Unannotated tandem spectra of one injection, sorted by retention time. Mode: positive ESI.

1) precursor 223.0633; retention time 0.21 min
+++ (30-100%): m/z 223.061
++ (10-30%): m/z 205.086, 195.064, 181.085, 177.091, 163.075, 149.096
+ (0-10%): m/z 181.100, 163.038, 156.147, 148.842, 84.107, 70.051, 65.955, 53.930

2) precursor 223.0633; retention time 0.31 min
+++ (30-100%): m/z 223.061
++ (10-30%): m/z 205.085, 195.116, 177.091, 163.075, 163.038, 149.060
+ (0-10%): m/z 205.122, 195.064, 181.226, 181.100, 181.086, 167.084, 163.111, 159.927, 135.044, 121.065, 68.879

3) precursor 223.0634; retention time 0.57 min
+++ (30-100%): m/z 181.902, 168.966, 92.981, 90.976
++ (10-30%): m/z 173.941, 158.923, 142.155, 113.046, 65.946

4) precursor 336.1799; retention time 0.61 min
+++ (30-100%): m/z 336.217, 336.181, 336.145
+ (0-10%): m/z 336.106, 336.051, 335.202

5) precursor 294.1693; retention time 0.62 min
+++ (30-100%): m/z 294.206, 294.171
++ (10-30%): m/z 294.136
+ (0-10%): m/z 294.090, 294.052, 293.191, 293.153

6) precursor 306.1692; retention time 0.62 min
+++ (30-100%): m/z 306.205, 306.169, 306.133
+ (0-10%): m/z 306.100, 306.085, 306.033, 305.222, 305.189, 305.156

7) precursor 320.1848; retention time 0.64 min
+++ (30-100%): m/z 320.223, 320.187, 320.151
+ (0-10%): m/z 320.115, 320.066, 319.207, 319.169, 319.131

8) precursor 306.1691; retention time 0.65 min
+++ (30-100%): m/z 306.205, 306.169
++ (10-30%): m/z 306.133
+ (0-10%): m/z 306.234, 306.100, 306.078, 306.035, 305.036

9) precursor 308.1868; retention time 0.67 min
+++ (30-100%): m/z 308.185
+ (0-10%): m/z 290.175, 290.139, 290.099, 276.121, 262.143, 262.104, 248.126

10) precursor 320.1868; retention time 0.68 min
+++ (30-100%): m/z 320.185
+ (0-10%): m/z 302.175, 302.139, 302.103, 288.123, 288.086, 274.140, 274.105, 260.128, 220.132

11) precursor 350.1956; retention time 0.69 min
+++ (30-100%): m/z 350.197
+ (0-10%): m/z 332.187, 332.151, 332.116, 332.077, 318.136, 318.099, 306.172, 304.193, 304.156, 304.123, 304.083, 300.126, 300.089, 290.140, 286.108, 276.123, 262.107

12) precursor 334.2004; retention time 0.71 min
+++ (30-100%): m/z 334.202
+ (0-10%): m/z 317.111, 316.190, 316.156, 316.120, 316.086, 302.141, 302.103, 288.162, 288.125, 288.090, 274.108, 260.094

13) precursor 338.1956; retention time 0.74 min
+++ (30-100%): m/z 338.197
+ (0-10%): m/z 320.187, 320.153, 320.115, 320.078, 306.136, 306.099, 302.141, 296.114, 293.150, 292.121, 292.084, 278.140, 278.103, 274.109, 264.126, 246.112, 102.973

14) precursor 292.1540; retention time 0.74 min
+++ (30-100%): m/z 292.156
+ (0-10%): m/z 274.145, 274.109, 268.982, 260.129, 260.065, 250.970, 248.131, 246.150, 246.113, 232.097, 232.061, 218.082, 206.982, 178.061, 157.875, 112.996, 71.079

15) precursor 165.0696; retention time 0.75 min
+++ (30-100%): m/z 165.069
+ (0-10%): m/z 147.080, 147.043, 141.065, 137.096, 137.059, 125.879, 123.080, 119.085, 109.064

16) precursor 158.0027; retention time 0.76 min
+++ (30-100%): m/z 125.002
++ (10-30%): m/z 106.991, 97.007
+ (0-10%): m/z 158.002, 148.018, 143.013, 130.007

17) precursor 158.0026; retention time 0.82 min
+++ (30-100%): m/z 125.002
++ (10-30%): m/z 106.991, 97.007
+ (0-10%): m/z 158.002, 148.018, 143.013, 130.007

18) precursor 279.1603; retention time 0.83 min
+++ (30-100%): m/z 271.003, 261.122, 233.118, 219.102, 149.023
++ (10-30%): m/z 261.088, 213.107, 205.049, 199.030, 185.964, 178.783, 163.086, 158.973, 156.141, 79.027, 77.887, 58.049

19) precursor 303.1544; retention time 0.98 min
+++ (30-100%): m/z 303.156
+ (0-10%): m/z 285.144, 285.118, 285.086, 271.130, 257.151, 257.117, 257.091, 243.134, 243.100, 239.108, 229.084, 215.105, 213.090, 205.136, 201.122, 189.087, 137.910

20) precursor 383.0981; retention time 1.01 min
+++ (30-100%): m/z 366.156, 366.120, 348.111, 338.124, 320.113
++ (10-30%): m/z 367.106, 366.080, 349.095, 348.145, 348.073, 338.161, 338.088, 334.132, 334.092, 324.111, 320.079, 302.103, 206.081

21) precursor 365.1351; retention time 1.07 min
+++ (30-100%): m/z 365.134
++ (10-30%): m/z 347.122, 319.126
+ (0-10%): m/z 348.106, 347.159, 347.085, 333.143, 333.106, 329.107, 321.144, 321.104, 319.088, 305.110, 301.120, 301.075, 275.137, 229.084, 203.104

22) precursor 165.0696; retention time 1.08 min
+++ (30-100%): m/z 165.069
+ (0-10%): m/z 147.080, 137.095, 137.059, 123.079, 109.101, 109.064

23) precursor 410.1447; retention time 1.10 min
+++ (30-100%): m/z 393.168, 393.130, 393.090, 375.118, 365.134, 365.096, 351.119, 347.120
++ (10-30%): m/z 401.771, 383.150, 379.112, 361.104, 351.157, 347.085, 329.106, 231.100, 107.931, 88.888

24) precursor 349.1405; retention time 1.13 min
+++ (30-100%): m/z 349.139
++ (10-30%): m/z 331.128
+ (0-10%): m/z 331.091, 321.143, 321.100, 317.110, 313.071, 305.150, 304.117, 303.131, 303.094, 289.114, 285.114, 275.095, 239.105, 229.121, 229.083, 217.086

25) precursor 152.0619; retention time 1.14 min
+++ (30-100%): m/z 152.062
+ (0-10%): m/z 134.096, 128.987, 124.112, 124.075, 110.059

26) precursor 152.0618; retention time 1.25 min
+++ (30-100%): m/z 152.061
+ (0-10%): m/z 134.059, 124.112, 124.075, 110.060, 88.013

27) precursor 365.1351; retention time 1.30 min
+++ (30-100%): m/z 365.133
++ (10-30%): m/z 347.122
+ (0-10%): m/z 348.106, 347.160, 347.084, 337.139, 333.105, 329.110, 321.143, 319.125, 319.088, 305.109, 304.118, 303.135, 301.113, 275.139, 259.095, 231.101

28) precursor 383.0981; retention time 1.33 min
+++ (30-100%): m/z 366.157, 366.116, 348.109, 338.126, 338.087, 320.115, 320.077, 310.092
++ (10-30%): m/z 356.166, 348.148, 348.070, 338.164, 324.145, 324.107, 306.096, 304.119, 302.104, 292.117

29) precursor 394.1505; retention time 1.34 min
+++ (30-100%): m/z 377.135, 377.095, 349.139, 349.103
++ (10-30%): m/z 377.172, 367.111, 363.119, 359.122, 350.125, 335.120, 333.145, 332.114, 331.127, 331.088, 317.106, 313.109, 305.113, 275.091

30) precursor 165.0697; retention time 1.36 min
+++ (30-100%): m/z 165.069
+ (0-10%): m/z 152.848, 147.080, 141.978, 141.065, 137.096, 137.059, 123.080, 119.085, 109.064

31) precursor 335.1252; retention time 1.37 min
+++ (30-100%): m/z 335.122
++ (10-30%): m/z 317.111
+ (0-10%): m/z 317.147, 307.125, 303.095, 293.112, 291.132, 290.100, 289.116, 289.077, 275.099, 273.119, 272.092, 263.100, 243.099, 235.094, 229.083, 215.105

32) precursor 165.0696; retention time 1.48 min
+++ (30-100%): m/z 165.069
+ (0-10%): m/z 147.079, 147.044, 141.065, 137.096, 137.059, 123.080, 109.064, 105.069

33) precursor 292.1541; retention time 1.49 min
+++ (30-100%): m/z 292.156
+ (0-10%): m/z 275.105, 274.145, 274.105, 274.072, 264.124, 264.085, 260.129, 260.093, 246.109, 246.077, 239.054, 232.096, 230.117, 218.117, 122.059, 86.121, 52.903

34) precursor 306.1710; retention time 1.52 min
+++ (30-100%): m/z 289.153, 289.118, 261.126
++ (10-30%): m/z 290.102, 289.081, 279.134, 275.137, 275.102, 263.140, 263.103, 262.106, 219.101, 217.085, 215.106, 201.127, 201.090, 187.074, 166.086

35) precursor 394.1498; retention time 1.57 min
+++ (30-100%): m/z 377.136, 377.097, 359.124, 349.136, 349.103, 331.128
++ (10-30%): m/z 377.172, 363.120, 359.083, 350.124, 345.109, 335.125, 335.089, 333.146, 331.090, 317.110, 303.133, 303.095

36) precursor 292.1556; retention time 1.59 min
+++ (30-100%): m/z 292.154
+ (0-10%): m/z 286.977, 274.143, 274.106, 274.070, 264.121, 260.129, 260.090, 248.126, 248.090, 246.111, 246.075, 232.132, 232.095, 230.080, 197.236, 138.872, 127.115

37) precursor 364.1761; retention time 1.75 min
+++ (30-100%): m/z 347.161, 347.124, 319.129
++ (10-30%): m/z 347.085, 333.108, 329.112, 319.093, 305.113, 301.116
+ (0-10%): m/z 348.107, 337.140, 333.144, 329.151, 321.144, 320.112, 305.149, 304.117, 303.135

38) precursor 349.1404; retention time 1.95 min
+++ (30-100%): m/z 349.139
++ (10-30%): m/z 331.128
+ (0-10%): m/z 332.110, 331.164, 331.091, 321.142, 321.107, 317.147, 317.111, 313.113, 305.148, 304.115, 303.131, 303.095, 289.117, 287.137, 232.097, 213.089

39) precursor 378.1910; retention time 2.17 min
+++ (30-100%): m/z 378.191, 361.140, 361.101, 333.140, 333.109
++ (10-30%): m/z 362.125, 361.176, 351.117, 347.123, 343.128, 343.090, 319.128, 319.092, 317.149, 317.110, 315.132, 315.094, 305.113

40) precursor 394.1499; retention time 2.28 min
+++ (30-100%): m/z 377.171, 377.134, 363.118, 349.138, 335.122
++ (10-30%): m/z 378.117, 377.095, 359.122, 349.101, 345.107, 333.143, 331.125, 331.086, 321.105, 317.113, 303.130, 289.115
+ (0-10%): m/z 332.113

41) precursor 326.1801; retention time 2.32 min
+++ (30-100%): m/z 308.151, 308.114, 290.103, 280.116, 262.106
++ (10-30%): m/z 308.187, 294.135, 294.097, 290.136, 280.156, 276.123, 276.087, 266.139, 266.099, 263.113, 248.093, 234.113, 99.044

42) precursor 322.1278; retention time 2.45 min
+++ (30-100%): m/z 305.149, 305.113, 291.097, 277.117, 263.103
++ (10-30%): m/z 306.126, 306.099, 295.128, 291.133, 287.105, 278.102, 277.156, 261.122, 234.111
+ (0-10%): m/z 279.131, 263.138, 259.108, 249.088

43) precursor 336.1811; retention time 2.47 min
+++ (30-100%): m/z 336.182
+ (0-10%): m/z 319.130, 318.173, 318.137, 318.099, 308.112, 304.122, 300.123, 291.132, 290.138, 290.100, 276.122, 276.087, 274.109, 272.091, 262.110, 246.111, 244.095

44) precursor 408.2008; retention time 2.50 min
+++ (30-100%): m/z 391.151, 391.106, 377.135, 363.156, 363.116, 349.141
++ (10-30%): m/z 408.201, 391.188, 377.097, 373.138, 359.124, 349.101, 347.160, 345.140, 345.102, 335.121, 331.127, 331.089

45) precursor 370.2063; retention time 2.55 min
+++ (30-100%): m/z 352.175, 352.139, 352.107, 338.120, 334.129, 334.094, 324.106, 306.097
++ (10-30%): m/z 338.088, 324.147, 320.114, 310.128, 310.092, 306.133, 292.117, 292.081, 278.100, 143.070

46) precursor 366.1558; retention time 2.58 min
+++ (30-100%): m/z 349.141, 349.104, 335.125, 321.146
++ (10-30%): m/z 366.158, 350.125, 349.179, 335.089, 331.129, 321.109, 317.111, 307.130, 307.094, 305.151, 303.132, 303.087, 293.115, 289.118

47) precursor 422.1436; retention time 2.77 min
+++ (30-100%): m/z 405.172, 405.122, 391.150, 391.108, 377.133, 363.118, 359.121, 345.105
++ (10-30%): m/z 387.158, 387.116, 377.171, 373.142, 373.101, 363.156, 349.139, 349.100, 345.145, 317.110

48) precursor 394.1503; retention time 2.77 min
+++ (30-100%): m/z 377.173, 377.135, 363.120, 349.140, 335.124
++ (10-30%): m/z 363.157, 359.159, 359.122, 345.109, 331.127, 321.108, 317.112, 303.133, 289.119
+ (0-10%): m/z 334.131, 333.146, 332.113, 321.143

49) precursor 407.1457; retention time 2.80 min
+++ (30-100%): m/z 407.141, 389.133
++ (10-30%): m/z 389.172, 375.116, 361.136, 347.122
+ (0-10%): m/z 375.156, 371.161, 371.119, 363.154, 357.106, 347.159, 345.148, 343.126, 333.140, 333.109, 329.110, 315.128

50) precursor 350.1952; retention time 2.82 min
+++ (30-100%): m/z 350.195, 333.143
++ (10-30%): m/z 333.107, 319.128, 305.146, 305.112, 291.132
+ (0-10%): m/z 334.125, 319.093, 315.131, 307.164, 306.132, 301.118, 291.096, 288.121, 287.096, 277.117, 145.068

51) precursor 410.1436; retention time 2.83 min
+++ (30-100%): m/z 393.170, 393.127, 379.153, 379.110, 365.136, 351.120, 347.122, 333.107
++ (10-30%): m/z 375.158, 375.118, 365.173, 361.137, 361.102, 351.157, 349.139, 337.142, 333.145, 319.129

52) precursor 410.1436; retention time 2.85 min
+++ (30-100%): m/z 393.172, 393.125, 379.154, 379.110, 375.159, 375.114, 365.174, 365.134, 361.133, 361.101, 351.119, 347.121, 333.108
++ (10-30%): m/z 351.156, 337.141, 333.145, 319.126, 305.110

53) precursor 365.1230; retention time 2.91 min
+++ (30-100%): m/z 347.160, 347.123, 333.144, 333.107, 319.128, 305.111
++ (10-30%): m/z 346.166, 337.139, 329.148, 321.144, 320.147, 319.166, 305.149, 304.118, 303.132, 301.118, 291.133, 287.100

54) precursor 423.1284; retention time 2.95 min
+++ (30-100%): m/z 423.128, 405.167
++ (10-30%): m/z 405.123, 391.153, 391.108, 387.156, 387.112, 377.173, 377.132, 373.102, 363.155, 363.119, 359.122, 345.107
+ (0-10%): m/z 373.140, 359.160, 349.140, 331.122

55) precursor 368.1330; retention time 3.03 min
+++ (30-100%): m/z 368.129, 350.160, 350.124, 322.128
++ (10-30%): m/z 350.197, 336.145, 336.108, 332.149, 332.113, 322.164, 318.097, 308.113, 304.118, 290.102, 276.122, 270.169
+ (0-10%): m/z 308.149, 262.107

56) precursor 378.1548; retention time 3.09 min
+++ (30-100%): m/z 378.149, 361.141
++ (10-30%): m/z 361.178, 360.147, 347.126, 333.146, 319.130
+ (0-10%): m/z 361.102, 347.162, 346.132, 343.166, 335.161, 334.131, 333.182, 329.114, 315.133, 305.114, 280.190

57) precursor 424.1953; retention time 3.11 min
+++ (30-100%): m/z 424.194, 407.193, 407.143, 393.128, 365.137
++ (10-30%): m/z 393.174, 389.132, 379.153, 375.118, 361.141, 351.121, 347.125, 333.109, 319.129
+ (0-10%): m/z 379.193, 365.174, 329.113, 301.113

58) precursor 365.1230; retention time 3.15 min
+++ (30-100%): m/z 347.155, 347.130, 333.146, 333.109, 319.167, 319.129, 305.113
++ (10-30%): m/z 346.167, 346.130, 337.142, 329.149, 315.134, 315.097, 305.150, 303.135, 301.117, 291.134, 291.099

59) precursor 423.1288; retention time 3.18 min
+++ (30-100%): m/z 423.129, 405.169
++ (10-30%): m/z 405.121, 391.152, 391.108, 377.172, 377.136, 363.154, 363.122, 349.141
+ (0-10%): m/z 387.158, 373.140, 373.104, 359.161, 359.122, 345.140, 345.113, 331.129

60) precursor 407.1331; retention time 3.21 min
+++ (30-100%): m/z 407.138, 389.135
++ (10-30%): m/z 389.174, 375.158, 375.120, 361.140, 347.124
+ (0-10%): m/z 379.149, 371.120, 363.155, 361.180, 357.108, 347.162, 345.142, 343.124, 333.146, 333.108, 329.113

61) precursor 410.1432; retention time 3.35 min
+++ (30-100%): m/z 393.169, 393.126, 379.151, 379.112, 365.175, 365.135, 361.141, 351.153, 351.122, 337.142, 333.142, 333.111
++ (10-30%): m/z 393.207, 375.161, 361.104, 347.162, 347.120, 319.129

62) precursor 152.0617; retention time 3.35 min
+++ (30-100%): m/z 152.061
++ (10-30%): m/z 124.075
+ (0-10%): m/z 110.059

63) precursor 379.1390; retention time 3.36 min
+++ (30-100%): m/z 361.177, 361.139, 360.182, 360.141, 347.161, 347.124, 346.129, 319.128
++ (10-30%): m/z 335.159, 334.127, 333.182, 333.143, 332.149, 319.167, 318.170, 316.154, 305.114, 252.183

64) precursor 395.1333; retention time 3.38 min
+++ (30-100%): m/z 377.171, 377.134, 363.155, 363.117, 349.138, 345.106, 335.122, 317.110
++ (10-30%): m/z 359.121, 351.155, 349.175, 345.143, 335.160, 331.125, 321.140, 321.109, 289.112, 271.094

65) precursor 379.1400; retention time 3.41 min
+++ (30-100%): m/z 361.177, 361.139, 360.142, 347.124, 333.145, 319.129
++ (10-30%): m/z 360.185, 347.161, 346.165, 346.130, 332.150, 318.170, 318.133, 318.097, 315.131, 305.113, 301.118, 277.119

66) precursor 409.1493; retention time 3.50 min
+++ (30-100%): m/z 409.151
++ (10-30%): m/z 391.189, 391.150, 377.135, 363.156, 349.139
+ (0-10%): m/z 390.157, 377.173, 373.137, 365.167, 359.161, 359.125, 349.178, 345.145, 335.124, 331.134, 305.149, 303.133

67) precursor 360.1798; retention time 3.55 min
+++ (30-100%): m/z 360.183
+ (0-10%): m/z 342.171, 342.139, 342.099, 332.158, 332.116, 328.159, 328.125, 328.086, 315.134, 314.142, 314.107, 300.128, 300.090, 286.111

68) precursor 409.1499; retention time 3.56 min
+++ (30-100%): m/z 409.151
++ (10-30%): m/z 391.189, 391.150, 377.173, 377.132, 363.157, 349.139
+ (0-10%): m/z 390.154, 376.140, 359.125, 349.177, 345.135, 335.160, 335.126, 331.128, 320.148, 317.147, 303.134

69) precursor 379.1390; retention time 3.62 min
+++ (30-100%): m/z 361.174, 361.143, 360.180, 360.142, 347.162, 347.125, 346.128, 333.147, 332.150, 319.131
++ (10-30%): m/z 351.158, 346.165, 346.092, 332.188, 329.114, 318.134, 305.115, 301.119

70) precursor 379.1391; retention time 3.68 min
+++ (30-100%): m/z 361.175, 361.142, 360.181, 360.145, 360.107, 347.160, 347.124, 346.129, 333.144, 319.129, 318.134
++ (10-30%): m/z 350.163, 346.165, 333.183, 332.150, 305.150, 305.112, 291.136

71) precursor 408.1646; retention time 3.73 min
+++ (30-100%): m/z 408.161, 391.192, 391.147, 377.173, 377.135, 363.158, 349.144, 331.132
++ (10-30%): m/z 390.158, 381.133, 373.178, 373.137, 359.163, 359.125, 349.178, 348.141, 345.145, 335.124

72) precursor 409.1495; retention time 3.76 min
+++ (30-100%): m/z 409.152
++ (10-30%): m/z 391.193, 391.152, 377.136, 349.141
+ (0-10%): m/z 391.102, 390.193, 377.173, 373.179, 365.171, 365.126, 363.197, 363.159, 359.162, 359.124, 335.126, 331.129, 288.123

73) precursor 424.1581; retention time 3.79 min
+++ (30-100%): m/z 407.185, 407.148, 406.190, 406.149, 393.167, 393.129, 392.136, 379.149, 378.155, 375.121, 374.124, 365.135, 364.176, 364.139, 361.135, 351.157, 347.123, 346.129

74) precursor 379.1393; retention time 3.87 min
+++ (30-100%): m/z 379.144
++ (10-30%): m/z 361.178, 347.159
+ (0-10%): m/z 361.139, 360.181, 360.145, 351.160, 347.132, 346.165, 346.130, 333.182, 333.143, 329.148, 319.166, 319.129, 318.135, 305.116, 301.117

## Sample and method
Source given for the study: environmental samples
MS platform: Q Exactive
Sample: setting: Eastern Tropical North Pacific, deep water (>500 m); material: deep seawater dissolved organic matter
Data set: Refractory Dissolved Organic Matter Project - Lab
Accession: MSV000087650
